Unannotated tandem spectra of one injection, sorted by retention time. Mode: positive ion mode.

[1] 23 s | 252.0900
#m/z RelativeIntensity
206.085 999
252.089 643
133.032 512
188.074 468
136.062 351
158.081 337
102.055 177
140.071 123
86.097 111
84.081 103
114.055 88
88.040 58
142.069 53
104.053 48
129.102 46
130.087 43
112.076 40

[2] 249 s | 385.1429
#m/z RelativeIntensity
180.102 999
303.170 313
124.076 115

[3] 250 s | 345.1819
#m/z RelativeIntensity
117.037 999
202.123 991
230.118 491
214.090 137
186.095 86
105.070 54
89.043 53

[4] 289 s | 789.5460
#m/z RelativeIntensity
327.232 999
345.243 379
253.195 358
355.263 88
309.222 49
159.118 41

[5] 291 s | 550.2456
#m/z RelativeIntensity
445.204 999
463.214 806
427.192 673
409.183 348
397.181 126
407.166 105
395.165 60
415.192 55
481.225 54
468.221 46
159.117 45
425.177 45
509.220 43
355.264 41

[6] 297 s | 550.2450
#m/z RelativeIntensity
445.204 999
509.220 713
427.193 552
463.214 313
409.183 271
407.167 78
527.230 77
481.226 74
491.207 66
443.186 64
159.117 52
473.194 50
355.260 49
397.181 40

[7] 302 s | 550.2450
#m/z RelativeIntensity
463.214 999
445.204 965
427.192 389
409.184 82
481.226 70
486.231 52
407.166 45
509.223 43
468.220 41

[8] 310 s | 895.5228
#m/z RelativeIntensity
371.258 999
373.274 843
353.248 544
355.263 532
335.237 142
247.169 58
159.117 56
245.154 56
319.242 44
389.268 42
337.252 42

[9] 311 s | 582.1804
#m/z RelativeIntensity
443.188 999
407.188 329
425.180 297
541.156 297
461.197 103
523.167 97
423.163 84
405.166 45
356.270 42

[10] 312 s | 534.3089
#m/z RelativeIntensity
142.939 999
436.345 310
355.265 188
454.352 156
414.269 127
418.243 123
89.043 93
398.026 56
505.597 56
303.200 52
380.932 51
464.697 51
145.953 51
160.904 47

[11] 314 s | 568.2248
#m/z RelativeIntensity
527.199 999
411.221 511
429.232 402
447.242 326
393.210 244
545.209 199
509.189 135
491.178 60
465.252 42

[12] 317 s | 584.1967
#m/z RelativeIntensity
409.183 999
427.193 568
525.162 355
543.170 286
407.167 270
445.204 222
507.154 112
389.156 70
463.209 66
393.150 51
423.161 45
450.212 43
425.177 42

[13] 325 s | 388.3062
#m/z RelativeIntensity
132.066 999
388.309 763
86.061 481
108.045 228
370.295 222
88.076 157
102.055 122
324.289 120
342.300 119
90.056 100
81.071 73
104.071 69
95.086 63
352.286 60
294.281 44

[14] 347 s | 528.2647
#m/z RelativeIntensity
446.212 999
428.202 516
410.191 304
408.176 115
426.185 113
464.223 77
482.232 75
406.159 63
440.163 49
384.177 45

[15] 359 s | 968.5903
#m/z RelativeIntensity
184.074 999
496.340 918
104.107 902
478.328 167
86.097 134
313.275 64
496.408 59
125.000 43

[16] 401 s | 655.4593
#m/z RelativeIntensity
337.182 999
355.194 435
335.166 170
378.209 92
655.457 68
336.181 51

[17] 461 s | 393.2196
#m/z RelativeIntensity
329.178 999
347.187 379
309.151 270
311.167 198
352.193 131
307.133 125
327.160 117
316.737 67
264.710 61
80.949 58
202.237 57

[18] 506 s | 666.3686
#m/z RelativeIntensity
621.311 999
509.186 256
223.052 206
279.115 155
565.247 101
453.123 95
433.156 93
271.205 67
335.176 66
215.143 44

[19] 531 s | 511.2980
#m/z RelativeIntensity
443.311 999
104.993 444
470.330 159
496.381 50
383.291 45

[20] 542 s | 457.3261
#m/z RelativeIntensity
457.326 999
104.993 531
119.008 129
397.307 62
171.014 61
434.356 39
411.375 34
154.179 29
298.858 27
232.982 25

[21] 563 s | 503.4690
#m/z RelativeIntensity
430.381 999
165.091 464
164.083 254
205.123 63

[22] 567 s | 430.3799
#m/z RelativeIntensity
430.381 999
165.091 807
164.083 396
205.123 109
90.977 58
158.964 51
226.952 45
136.088 44
166.095 43

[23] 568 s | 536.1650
#m/z RelativeIntensity
299.062 999
167.055 240
149.045 198
281.051 183
344.976 130
415.037 126
91.058 91
239.095 86
359.028 82
283.030 59
223.064 49
221.084 45
503.107 45
225.043 40

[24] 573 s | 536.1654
#m/z RelativeIntensity
299.062 999
167.056 222
149.045 186
264.269 176
281.051 165
344.977 140
415.037 102
91.058 98
359.028 78
239.095 74
283.031 55
503.109 49
223.064 44
225.043 41
221.085 40

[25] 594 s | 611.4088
#m/z RelativeIntensity
165.091 999
126.022 287
205.122 272
566.351 202
441.337 117
203.106 83
414.266 67
413.342 65
177.091 52
109.101 49
175.112 48
199.112 42
149.096 42

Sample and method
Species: Mus musculus
Acquired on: Q Exactive
Health: healthy
Diet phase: returned to normal diet
Extract: methanol-water (4:1)
Material: feces
Treatment: iron-deficient diet
Method: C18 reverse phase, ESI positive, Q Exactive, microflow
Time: day 75
Project: 09182020 Mouse diet study microflow
